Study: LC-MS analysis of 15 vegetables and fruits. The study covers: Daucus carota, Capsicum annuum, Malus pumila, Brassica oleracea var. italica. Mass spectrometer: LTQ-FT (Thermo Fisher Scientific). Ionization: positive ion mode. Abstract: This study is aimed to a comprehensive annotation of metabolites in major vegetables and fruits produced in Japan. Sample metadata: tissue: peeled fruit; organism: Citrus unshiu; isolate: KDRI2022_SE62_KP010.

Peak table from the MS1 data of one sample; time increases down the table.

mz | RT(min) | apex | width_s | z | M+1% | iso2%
602.342 | 101.95 | 2.5e4 | 20 | - | - | -
565.375 | 101.95 | 2.5e4 | 9 | - | - | -
377.326 | 101.95 | 2.3e4 | 13 | - | - | -
939.864 | 101.95 | 2.0e4 | 16 | - | - | -
466.271 | 101.95 | 2.0e4 | 26 | - | - | -
1287.187 | 101.98 | 3.5e4 | 18 | - | - | -
394.354 | 101.98 | 2.5e4 | 13 | - | - | -
512.306 | 101.98 | 2.3e4 | 19 | - | - | -
438.270 | 101.98 | 1.6e4 | 16 | - | - | -
671.963 | 102.03 | 6.4e4 | 92 | - | - | -
1250.140 | 102.03 | 2.9e4 | 23 | - | - | -
396.222 | 102.03 | 1.3e4 | 21 | - | - | -
1250.187 | 102.06 | 3.0e4 | 16 | - | - | -
1252.153 | 102.06 | 2.9e4 | 18 | - | - | -
846.076 | 102.09 | 3.2e4 | 22 | - | - | -
482.261 | 102.09 | 3.2e4 | 46 | - | - | -
642.571 | 102.09 | 2.9e4 | 31 | - | - | -
675.750 | 102.13 | 1.1e5 | 153 | - | - | -
952.847 | 102.13 | 6.0e4 | 158 | - | - | -
613.691 | 102.13 | 4.6e4 | 209 | - | - | -
663.451 | 102.13 | 2.5e4 | 14 | - | - | -
468.282 | 102.13 | 2.0e4 | 65 | - | - | -
494.293 | 102.13 | 2.0e4 | 44 | - | - | -
964.824 | 102.18 | 6.5e4 | 63 | - | - | -
540.305 | 102.18 | 2.5e4 | 44 | - | - | -
526.293 | 102.18 | 2.2e4 | 21 | - | - | -
586.347 | 102.18 | 1.9e4 | 28 | - | - | -
584.329 | 102.18 | 1.9e4 | 18 | - | - | -
748.644 | 102.22 | 6.1e4 | 73 | - | - | -
426.235 | 102.22 | 2.2e4 | 56 | - | - | -
529.302 | 102.22 | 1.9e4 | 19 | - | - | -
436.257 | 102.22 | 1.6e4 | 45 | - | - | -
839.169 | 102.26 | 2.9e4 | 20 | - | - | -
496.278 | 102.26 | 2.0e4 | 28 | - | - | -
602.344 | 102.30 | 2.3e4 | 22 | - | - | -
239.212 | 102.30 | 2.0e4 | 113 | - | - | -
414.234 | 102.30 | 1.9e4 | 47 | - | - | -
673.221 | 102.35 | 1.0e5 | 82 | - | - | -
953.854 | 102.35 | 7.1e4 | 147 | - | - | -
938.863 | 102.35 | 5.8e4 | 59 | - | - | -
962.245 | 102.35 | 5.2e4 | 82 | - | - | -
526.431 | 102.35 | 4.6e4 | 13 | - | - | -
450.267 | 102.35 | 2.0e4 | 13 | - | - | -
598.348 | 102.35 | 1.7e4 | 17 | - | - | -
639.555 | 102.40 | 1.1e5 | 222 | - | - | -
951.843 | 102.44 | 7.7e4 | 175 | - | - | -
614.243 | 102.50 | 6.3e4 | 32 | - | - | -
546.320 | 102.50 | 2.1e4 | 28 | - | - | -
519.139 | 102.56 | 7.7e4 | 18 | - | - | -
843.096 | 102.56 | 6.8e4 | 126 | - | - | -
554.177 | 102.56 | 6.5e4 | 15 | - | - | -
454.267 | 102.56 | 3.0e4 | 53 | - | - | -
558.311 | 102.56 | 1.9e4 | 60 | - | - | -
352.321 | 102.63 | 1.1e5 | 22 | - | - | -
664.605 | 102.63 | 1.1e5 | 22 | 1 | 58 | -
645.590 | 102.63 | 8.2e4 | 162 | 1 | 27 | -
326.306 | 102.63 | 6.1e4 | 19 | - | - | -
586.342 | 102.63 | 2.7e4 | 27 | - | - | -
590.391 | 102.63 | 2.6e4 | 39 | - | - | -
484.399 | 102.63 | 2.6e4 | 46 | - | - | -
526.285 | 102.63 | 2.4e4 | 39 | - | - | -
750.429 | 102.63 | 1.6e4 | 34 | - | - | -
391.284 | 102.69 | 2.1e4 | 105 | - | - | -
494.298 | 102.69 | 1.9e4 | 45 | - | - | -
1251.161 | 102.81 | 6.4e4 | 28 | - | - | -
642.371 | 102.81 | 2.6e4 | 62 | - | - | -
1124.109 | 102.87 | 2.9e4 | 40 | - | - | -
488.274 | 102.87 | 2.1e4 | 68 | - | - | -
542.317 | 102.92 | 2.6e4 | 56 | - | - | -
452.247 | 102.92 | 2.3e4 | 41 | - | - | -
602.343 | 102.92 | 1.8e4 | 27 | - | - | -
1250.160 | 102.97 | 5.9e4 | 27 | - | - | -
625.556 | 103.00 | 8.2e4 | 14 | - | - | -
615.792 | 103.00 | 4.5e4 | 66 | - | - | -
544.302 | 103.00 | 1.8e4 | 40 | - | - | -
670.706 | 103.07 | 2.9e4 | 34 | - | - | -
540.453 | 103.20 | 2.9e4 | 13 | - | - | -
1127.622 | 103.20 | 2.7e4 | 25 | - | - | -
639.556 | 103.24 | 9.0e4 | 45 | - | - | -
496.422 | 103.24 | 5.2e4 | 23 | - | - | -
959.674 | 103.24 | 3.9e4 | 92 | - | - | -
198.185 | 103.24 | 3.8e4 | 194 | - | - | -
954.851 | 103.24 | 3.6e4 | 38 | - | - | -
472.274 | 103.24 | 2.1e4 | 23 | - | - | -
641.571 | 103.29 | 8.0e4 | 190 | - | - | -
540.304 | 103.29 | 3.0e4 | 47 | - | - | -
484.397 | 103.29 | 2.5e4 | 21 | - | - | -
964.831 | 103.33 | 7.2e4 | 14 | - | - | -
1286.169 | 103.33 | 4.8e4 | 73 | - | - | -
452.394 | 103.36 | 4.7e4 | 23 | - | - | -
610.566 | 103.36 | 4.6e4 | 237 | - | - | -
751.769 | 103.36 | 3.2e4 | 146 | - | - | -
656.566 | 103.36 | 1.6e4 | 13 | - | - | -
747.088 | 103.39 | 7.2e4 | 301 | - | - | -
959.683 | 103.39 | 4.4e4 | 21 | - | - | -
670.712 | 103.39 | 3.2e4 | 52 | - | - | -
954.865 | 103.42 | 3.9e4 | 78 | - | - | -
963.858 | 103.46 | 8.3e4 | 13 | - | - | -
651.577 | 103.46 | 8.0e4 | 15 | 1 | 43 | -
967.415 | 103.46 | 3.6e4 | 24 | - | - | -
847.068 | 103.46 | 3.3e4 | 39 | - | - | -
1253.156 | 103.46 | 3.1e4 | 21 | - | - | -
408.370 | 103.51 | 3.4e4 | 16 | - | - | -
410.240 | 103.51 | 2.4e4 | 101 | - | - | -
1250.143 | 103.54 | 7.9e4 | 45 | 1 | 106 | -
955.881 | 103.54 | 1.5e4 | 15 | - | - | -
750.205 | 103.57 | 8.6e4 | 94 | - | - | -
356.316 | 103.57 | 5.9e4 | 38 | - | - | -
650.625 | 103.57 | 4.2e4 | 53 | - | - | -
565.372 | 103.57 | 4.1e4 | 97 | - | - | -
848.626 | 103.57 | 3.6e4 | 24 | - | - | -
562.952 | 103.57 | 3.0e4 | 21 | - | - | -
599.414 | 103.57 | 2.8e4 | 17 | - | - | -
694.638 | 103.57 | 2.0e4 | 28 | - | - | -
967.423 | 103.67 | 4.3e4 | 77 | - | - | -
479.480 | 103.67 | 1.8e4 | 22 | - | - | -
815.214 | 103.73 | 5.1e4 | 22 | 1 | 76 | 79
816.221 | 103.73 | 5.0e4 | 12 | 1 | 81 | -
1252.160 | 103.79 | 6.9e4 | 72 | - | - | -
748.643 | 103.79 | 6.2e4 | 46 | - | - | -
1287.170 | 103.79 | 5.0e4 | 43 | 1 | 77 | -
267.268 | 103.83 | 9.2e4 | 43 | - | - | -
671.963 | 103.83 | 6.4e4 | 136 | - | - | -
847.075 | 103.83 | 2.8e4 | 55 | - | - | -
670.608 | 103.88 | 3.9e4 | 30 | - | - | -
484.402 | 103.88 | 2.9e4 | 66 | - | - | -
561.195 | 103.88 | 2.4e4 | 32 | - | - | -
790.506 | 103.92 | 3.0e4 | 17 | - | - | -
466.270 | 103.92 | 2.4e4 | 38 | - | - | -
596.582 | 103.92 | 2.0e4 | 19 | - | - | -
450.275 | 103.97 | 1.7e4 | 17 | - | - | -
642.576 | 104.02 | 3.3e4 | 117 | - | - | -
698.594 | 104.02 | 1.9e4 | 26 | - | - | -
674.482 | 104.06 | 4.2e4 | 101 | - | - | -
496.422 | 104.06 | 3.7e4 | 14 | - | - | -
975.739 | 104.11 | 6.8e4 | 29 | 1 | 80 | -
993.754 | 104.11 | 6.5e4 | 26 | 1 | 76 | -
962.241 | 104.11 | 5.5e4 | 33 | - | - | -
680.482 | 104.16 | 9.1e4 | 34 | 1 | 41 | -
964.823 | 104.16 | 6.5e4 | 37 | - | - | -
751.779 | 104.16 | 3.2e4 | 20 | - | - | -
764.532 | 104.26 | 7.3e4 | 36 | - | - | -
1124.125 | 104.26 | 3.6e4 | 42 | - | - | -
297.290 | 104.32 | 5.6e4 | 21 | - | - | -
256.263 | 104.32 | 4.9e4 | 17 | - | - | -
614.739 | 104.40 | 8.2e4 | 50 | - | - | -
763.512 | 104.40 | 3.8e4 | 26 | - | - | -
492.308 | 104.40 | 1.8e4 | 31 | - | - | -
721.508 | 104.49 | 7.6e4 | 31 | - | - | -
468.281 | 104.49 | 3.5e4 | 30 | - | - | -
846.076 | 104.49 | 3.4e4 | 36 | - | - | -
508.311 | 104.55 | 2.3e4 | 31 | - | - | -
464.282 | 104.61 | 2.5e4 | 31 | - | - | -
424.254 | 104.61 | 2.0e4 | 16 | - | - | -
959.683 | 104.66 | 3.6e4 | 62 | - | - | -
538.324 | 104.66 | 2.2e4 | 44 | - | - | -
536.303 | 104.66 | 1.8e4 | 26 | - | - | -
496.279 | 104.71 | 2.4e4 | 25 | - | - | -
584.371 | 104.71 | 1.4e4 | 21 | - | - | -
612.646 | 104.76 | 6.2e4 | 64 | - | - | -
615.792 | 104.76 | 3.7e4 | 102 | - | - | -
673.220 | 104.84 | 8.3e4 | 22 | - | - | -
964.828 | 104.84 | 5.4e4 | 37 | - | - | -
748.643 | 104.84 | 5.3e4 | 43 | - | - | -
1120.620 | 104.84 | 3.7e4 | 24 | - | - | -
751.767 | 104.84 | 3.1e4 | 64 | - | - | -
482.293 | 104.84 | 2.6e4 | 18 | - | - | -
839.165 | 104.84 | 2.5e4 | 20 | - | - | -
249.206 | 104.84 | 1.9e4 | 31 | - | - | -
428.246 | 104.84 | 1.6e4 | 31 | - | - | -
846.065 | 104.92 | 2.7e4 | 22 | - | - | -
239.082 | 105.11 | 1.7e4 | 13 | - | - | -
324.207 | 105.18 | 1.1e4 | 32 | - | - | -
253.086 | 105.18 | 9.2e3 | 32 | - | - | -
494.813 | 105.18 | 7.7e3 | 16 | - | - | -
471.794 | 105.30 | 5.1e3 | 28 | - | - | -
230.892 | 105.30 | 3.2e3 | 13 | - | - | -
207.875 | 105.34 | 3.1e3 | 25 | - | - | -
699.600 | 105.34 | 3.1e3 | 38 | - | - | -
562.952 | 105.38 | 2.9e3 | 29 | - | - | -
453.785 | 105.42 | 3.4e3 | 22 | - | - | -
613.691 | 105.47 | 3.7e3 | 18 | - | - | -
497.718 | 105.47 | 2.8e3 | 28 | - | - | -
189.865 | 105.47 | 2.6e3 | 18 | - | - | -
208.883 | 105.62 | 1.7e3 | 18 | - | - | -
397.792 | 105.66 | 2.3e3 | 15 | - | - | -
751.780 | 106.03 | 1.2e3 | 47 | - | - | -
967.422 | 106.18 | 1.5e3 | 53 | - | - | -
966.103 | 106.18 | 7.5e2 | 22 | - | - | -
749.419 | 106.21 | 7.8e2 | 10 | - | - | -
748.645 | 106.48 | 1.7e3 | 32 | - | - | -
